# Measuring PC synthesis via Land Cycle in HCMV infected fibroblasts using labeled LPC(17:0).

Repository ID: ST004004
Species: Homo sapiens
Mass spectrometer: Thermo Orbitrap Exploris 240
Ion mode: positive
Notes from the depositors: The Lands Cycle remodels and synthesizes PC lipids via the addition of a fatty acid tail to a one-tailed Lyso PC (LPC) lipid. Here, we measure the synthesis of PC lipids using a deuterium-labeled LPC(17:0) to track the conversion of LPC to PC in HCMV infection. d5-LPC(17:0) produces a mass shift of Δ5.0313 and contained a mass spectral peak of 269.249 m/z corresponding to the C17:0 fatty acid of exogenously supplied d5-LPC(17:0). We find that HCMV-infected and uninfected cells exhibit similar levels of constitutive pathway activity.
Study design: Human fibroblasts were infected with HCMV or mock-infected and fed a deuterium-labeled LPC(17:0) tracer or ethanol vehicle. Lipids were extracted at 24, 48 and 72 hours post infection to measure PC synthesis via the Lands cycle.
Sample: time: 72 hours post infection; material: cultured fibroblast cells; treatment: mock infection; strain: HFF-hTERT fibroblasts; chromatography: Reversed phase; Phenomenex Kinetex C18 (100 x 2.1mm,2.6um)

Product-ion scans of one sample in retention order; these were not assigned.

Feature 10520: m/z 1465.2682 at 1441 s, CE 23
228.966 (100)
201.071 (16)
1217.783 (16)
752.376 (16)
471.383 (16)
1399.333 (16)
909.870 (16)
268.850 (15)
1424.938 (15)
494.103 (14)

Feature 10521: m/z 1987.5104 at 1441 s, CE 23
228.961 (100)
228.976 (36)
827.891 (25)
1685.230 (20)
156.876 (20)
374.157 (19)
665.940 (19)
169.323 (17)

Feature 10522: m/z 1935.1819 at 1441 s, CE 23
202.077 (100)
1268.950 (27)
1738.609 (27)
203.082 (26)
226.707 (23)
461.743 (22)
376.898 (22)
259.360 (22)
686.385 (21)
328.964 (21)
279.861 (20)

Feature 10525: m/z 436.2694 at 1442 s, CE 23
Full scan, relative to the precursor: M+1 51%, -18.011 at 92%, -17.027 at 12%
202.078 (100)
228.967 (17)
163.888 (16)
50.945 (15)
167.159 (14)
185.222 (13)
90.908 (13)
385.753 (13)

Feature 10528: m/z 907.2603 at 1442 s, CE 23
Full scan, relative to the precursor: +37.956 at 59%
202.078 (100)
430.087 (33)
863.425 (29)
735.431 (27)
356.355 (23)
275.121 (23)
434.975 (23)
201.146 (21)
264.723 (20)
128.093 (19)

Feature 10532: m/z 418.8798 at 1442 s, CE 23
202.078 (100)
228.967 (76)
260.940 (28)
203.082 (26)
362.971 (24)
76.946 (24)
195.029 (24)
278.102 (23)
253.773 (22)

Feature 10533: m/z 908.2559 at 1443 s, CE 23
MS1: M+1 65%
228.960 (100)
202.078 (94)
228.975 (40)
429.086 (35)
903.436 (31)
345.942 (27)
291.679 (26)
107.967 (25)
150.155 (25)
114.118 (23)

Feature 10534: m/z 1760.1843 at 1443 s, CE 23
202.078 (100)
507.858 (26)
441.717 (22)
1602.045 (22)
177.645 (21)
214.414 (21)
364.942 (21)
1181.026 (20)
608.911 (20)
220.779 (19)
534.509 (19)
153.645 (19)
160.685 (18)

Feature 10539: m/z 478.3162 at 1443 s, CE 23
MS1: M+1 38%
202.078 (100)
228.965 (35)
53.035 (22)
75.050 (21)
316.680 (21)
77.923 (21)
66.970 (20)

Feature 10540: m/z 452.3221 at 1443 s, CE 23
202.078 (100)
203.082 (21)
423.272 (17)
190.961 (16)
84.967 (16)
214.171 (16)
152.969 (16)
103.010 (15)
318.683 (15)

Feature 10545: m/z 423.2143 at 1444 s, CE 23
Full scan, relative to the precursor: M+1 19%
228.966 (100)
361.009 (21)
416.944 (19)
379.418 (17)
83.906 (15)

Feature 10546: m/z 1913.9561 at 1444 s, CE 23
444.516 (100)
440.256 (97)
310.280 (97)
210.221 (94)
497.784 (93)
304.598 (89)
298.407 (88)
215.619 (86)

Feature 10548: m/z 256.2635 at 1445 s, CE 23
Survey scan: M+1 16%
256.263 (100)
146.928 (1)

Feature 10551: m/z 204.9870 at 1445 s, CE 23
204.987 (100)
88.978 (18)

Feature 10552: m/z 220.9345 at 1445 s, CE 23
90.977 (100)
159.831 (30)

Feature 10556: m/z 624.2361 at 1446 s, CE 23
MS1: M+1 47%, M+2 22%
493.957 (100)
327.948 (96)
581.451 (96)
197.892 (94)
82.064 (80)
222.272 (80)
85.030 (77)

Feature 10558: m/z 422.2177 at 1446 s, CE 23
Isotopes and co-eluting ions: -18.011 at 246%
196.562 (100)
57.485 (92)
159.502 (80)
59.276 (78)
75.702 (75)
76.126 (75)
114.856 (73)
141.413 (73)
69.123 (73)
351.026 (71)
51.882 (71)
215.343 (70)

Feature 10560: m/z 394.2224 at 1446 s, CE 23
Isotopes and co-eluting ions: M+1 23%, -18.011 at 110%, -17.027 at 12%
60.988 (100)
231.809 (93)
157.178 (86)

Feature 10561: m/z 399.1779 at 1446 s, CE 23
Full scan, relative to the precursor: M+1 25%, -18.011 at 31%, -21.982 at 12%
399.178 (100)
202.089 (5)
228.970 (3)
353.064 (2)

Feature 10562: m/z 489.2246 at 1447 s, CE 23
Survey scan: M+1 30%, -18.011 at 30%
489.224 (100)
483.725 (7)
388.477 (6)
470.557 (6)
82.110 (5)

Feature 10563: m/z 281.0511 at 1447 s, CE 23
228.966 (100)
202.089 (37)
281.050 (30)
196.962 (20)
239.996 (18)
241.155 (18)

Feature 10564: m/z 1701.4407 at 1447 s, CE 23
1255.120 (100)
448.244 (95)
285.862 (93)
1245.909 (91)

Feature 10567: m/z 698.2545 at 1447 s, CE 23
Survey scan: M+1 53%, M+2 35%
202.089 (100)
696.316 (73)
498.493 (70)
311.278 (68)
294.181 (62)
328.223 (60)
317.159 (58)
127.123 (57)
74.927 (55)

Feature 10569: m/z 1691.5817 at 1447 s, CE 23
228.966 (100)
202.089 (34)
838.664 (20)
637.435 (20)
900.333 (19)
218.384 (18)
660.862 (18)
715.646 (18)
404.703 (17)
187.586 (16)

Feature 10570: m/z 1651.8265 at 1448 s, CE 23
350.536 (100)
1016.818 (92)
1646.382 (87)
268.233 (85)
578.389 (84)
257.053 (74)
384.821 (73)
253.974 (72)
250.648 (71)

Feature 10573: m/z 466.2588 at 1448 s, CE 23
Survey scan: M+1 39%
226.267 (100)
228.969 (94)
260.780 (77)
153.101 (76)

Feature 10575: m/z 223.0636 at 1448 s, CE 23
223.064 (100)
212.948 (37)
89.080 (27)
136.954 (27)
169.214 (27)
164.801 (26)
157.127 (25)

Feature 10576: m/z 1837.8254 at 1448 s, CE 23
873.434 (100)
333.570 (97)
509.550 (97)
745.391 (94)
1111.379 (94)
416.833 (94)
773.828 (92)
327.194 (89)
289.630 (87)

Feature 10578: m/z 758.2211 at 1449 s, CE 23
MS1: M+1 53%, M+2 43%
299.062 (100)
429.088 (86)
503.107 (64)
355.070 (58)
415.036 (45)
359.030 (35)
281.050 (33)
221.085 (24)
239.095 (18)
341.018 (14)
149.045 (14)
758.219 (12)
202.089 (11)
295.103 (9)
463.725 (8)
228.971 (7)
562.071 (7)
89.062 (6)
225.044 (6)
101.030 (6)

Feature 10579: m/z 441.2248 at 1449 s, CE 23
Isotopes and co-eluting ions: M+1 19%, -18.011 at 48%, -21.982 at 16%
441.224 (100)
106.807 (5)
105.752 (4)
74.240 (3)
373.724 (3)
88.746 (3)
